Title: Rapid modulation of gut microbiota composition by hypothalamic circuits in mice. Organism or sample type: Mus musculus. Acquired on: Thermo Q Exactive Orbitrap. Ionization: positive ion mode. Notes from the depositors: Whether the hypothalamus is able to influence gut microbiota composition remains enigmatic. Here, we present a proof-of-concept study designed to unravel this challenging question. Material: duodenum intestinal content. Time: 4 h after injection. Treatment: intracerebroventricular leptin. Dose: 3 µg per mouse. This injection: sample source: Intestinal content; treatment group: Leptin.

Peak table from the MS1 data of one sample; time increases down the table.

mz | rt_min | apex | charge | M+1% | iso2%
159.0276 | 4.56 | 6.4e5 | - | - | -
650.3214 | 4.56 | 5.6e5 | 1 | 39 | -
885.5711 | 4.56 | 5.5e5 | 1 | 49 | 14
110.0348 | 4.56 | 5.0e5 | - | - | -
119.0351 | 4.56 | 4.0e5 | - | - | -
67.0418 | 4.56 | 3.7e5 | - | - | -
175.0016 | 4.56 | 2.7e5 | - | - | -
160.0617 | 4.56 | 2.7e5 | - | - | -
250.1043 | 4.56 | 2.5e5 | - | - | -
64.0160 | 4.56 | 2.4e5 | - | - | -
883.5537 | 4.56 | 2.0e5 | 1 | 50 | -
636.3414 | 4.56 | 1.9e5 | - | - | -
68.2699 | 4.56 | 1.7e5 | - | - | -
401.2389 | 4.56 | 1.6e5 | 1 | 43 | -
67.0289 | 4.56 | 1.5e5 | - | - | -
136.0378 | 4.56 | 1.5e5 | - | - | -
290.1341 | 4.56 | 1.3e5 | - | - | -
345.1763 | 4.56 | 1.3e5 | - | - | -
119.0327 | 4.56 | 1.2e5 | - | - | -
135.0664 | 4.56 | 1.1e5 | - | - | -
182.1034 | 4.56 | 1.1e5 | - | - | -
197.0780 | 4.56 | 9.5e4 | - | - | -
109.0716 | 4.56 | 6.8e4 | - | - | -
70.0652 | 4.56 | 5.6e4 | - | - | -
94.0397 | 4.56 | 4.9e4 | - | - | -
577.2132 | 4.56 | 4.9e4 | - | - | -
443.3707 | 4.56 | 4.7e4 | - | - | -
749.5285 | 4.56 | 3.7e4 | - | - | -
137.0024 | 4.62 | 1.0e6 | - | - | -
79.0291 | 4.62 | 4.6e5 | - | - | -
137.0573 | 4.62 | 4.3e5 | - | - | -
480.3540 | 4.62 | 3.6e5 | 1 | 27 | -
158.0998 | 4.62 | 2.1e5 | - | - | -
163.1230 | 4.62 | 2.1e5 | - | - | -
139.0865 | 4.62 | 1.0e5 | - | - | -
190.1336 | 4.62 | 7.3e4 | - | - | -
306.2788 | 4.62 | 5.5e4 | - | - | -
97.0760 | 4.62 | 4.7e4 | - | - | -
89.0708 | 4.62 | 4.7e4 | - | - | -
324.2892 | 4.62 | 4.4e4 | - | - | -
71.0604 | 4.62 | 4.2e4 | - | - | -
92.0024 | 4.62 | 4.1e4 | - | - | -
160.1695 | 4.67 | 1.1e6 | - | - | -
387.2233 | 4.67 | 5.6e5 | 1 | 17 | -
652.3376 | 4.67 | 5.1e5 | 1 | 39 | -
83.0403 | 4.67 | 2.2e5 | - | - | -
293.1856 | 4.67 | 9.3e4 | - | - | -
236.2005 | 4.67 | 5.8e4 | - | - | -
226.1647 | 4.67 | 5.6e4 | - | - | -
292.0959 | 4.67 | 4.3e4 | - | - | -
150.1276 | 4.72 | 3.2e5 | - | - | -
430.3676 | 4.72 | 2.9e5 | 1 | 38 | -
272.0999 | 4.72 | 2.9e5 | - | - | -
397.2442 | 4.72 | 8.5e4 | - | - | -
300.2893 | 4.72 | 8.4e4 | - | - | -
432.2087 | 4.72 | 7.4e4 | - | - | -
117.0738 | 4.72 | 7.1e4 | - | - | -
714.5046 | 4.72 | 3.9e4 | - | - | -
182.1539 | 4.78 | 8.4e5 | 1 | 12 | -
180.1381 | 4.78 | 3.0e5 | - | - | -
173.1073 | 4.78 | 3.0e5 | - | - | -
150.0774 | 4.78 | 2.4e5 | - | - | -
267.0973 | 4.78 | 2.1e5 | - | - | -
331.0954 | 4.78 | 1.7e5 | - | - | -
183.0915 | 4.78 | 1.6e5 | - | - | -
115.1229 | 4.78 | 1.5e5 | - | - | -
276.1009 | 4.78 | 1.3e5 | - | - | -
321.2167 | 4.78 | 9.4e4 | - | - | -
488.2704 | 4.78 | 8.2e4 | - | - | -
513.2678 | 4.78 | 6.5e4 | - | - | -
177.1386 | 4.78 | 5.5e4 | - | - | -
95.0632 | 4.78 | 5.1e4 | - | - | -
172.0603 | 4.83 | 8.2e5 | - | - | -
446.3989 | 4.83 | 7.8e5 | 1 | 30 | -
88.0757 | 4.83 | 4.5e5 | - | - | -
171.0763 | 4.83 | 3.4e5 | - | - | -
340.1248 | 4.83 | 3.4e5 | - | - | -
369.2128 | 4.83 | 3.4e5 | - | - | -
98.0600 | 4.83 | 3.3e5 | - | - | -
129.0658 | 4.83 | 3.1e5 | - | - | -
211.0688 | 4.83 | 2.6e5 | - | - | -
84.0443 | 4.83 | 1.8e5 | - | - | -
151.1229 | 4.83 | 1.7e5 | - | - | -
141.1135 | 4.83 | 1.5e5 | - | - | -
147.0764 | 4.83 | 1.5e5 | - | - | -
302.1706 | 4.83 | 1.4e5 | - | - | -
389.1826 | 4.83 | 9.8e4 | - | - | -
100.1120 | 4.83 | 9.7e4 | - | - | -
428.3517 | 4.83 | 8.9e4 | - | - | -
106.0524 | 4.83 | 8.3e4 | - | - | -
190.0841 | 4.83 | 7.8e4 | - | - | -
148.0481 | 4.83 | 7.5e4 | - | - | -
661.3189 | 4.83 | 6.9e4 | - | - | -
128.0819 | 4.83 | 6.2e4 | - | - | -
719.5410 | 4.83 | 5.9e4 | - | - | -
258.2060 | 4.83 | 5.8e4 | - | - | -
492.2114 | 4.83 | 5.1e4 | - | - | -
332.1447 | 4.83 | 5.1e4 | - | - | -
144.1747 | 4.83 | 4.8e4 | - | - | -
458.3629 | 4.83 | 4.4e4 | - | - | -
